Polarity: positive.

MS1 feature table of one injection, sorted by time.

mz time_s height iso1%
1151.525 697 3.6e1 -
313.026 697 2.2e1 -
1082.555 697 5.5e1 103
1085.560 697 4.9e1 -
553.279 697 4.8e1 -
309.031 697 4.6e1 -
802.449 697 4.2e1 -
574.254 697 3.6e1 -
512.247 697 3.5e1 -
1115.574 697 2.7e1 -
409.188 697 2.5e1 -
800.434 698 8.0e1 87
542.784 698 7.8e1 -
243.213 698 7.1e1 -
1147.527 698 4.8e1 83
279.233 698 4.2e1 -
802.939 698 3.9e1 -
516.312 698 3.6e1 -
717.185 698 2.4e1 -
286.122 698 4.8e1 -
561.387 698 4.3e1 -
799.425 698 3.7e1 -
611.240 698 2.8e1 -
569.725 698 1.8e1 -
141.962 699 5.1e1 -
309.207 699 3.9e1 -
139.986 699 3.8e1 -
487.238 699 3.7e1 -
617.242 699 3.6e1 44
184.986 699 3.2e1 -
650.191 700 1.8e1 -
280.235 701 2.1e1 -
597.303 702 6.3e1 -
677.372 702 2.1e1 -
143.959 702 3.9e1 -
112.515 703 2.4e1 -
111.518 704 3.3e1 -
100.011 704 1.6e1 -
141.960 705 5.8e1 -
154.975 705 2.2e1 -
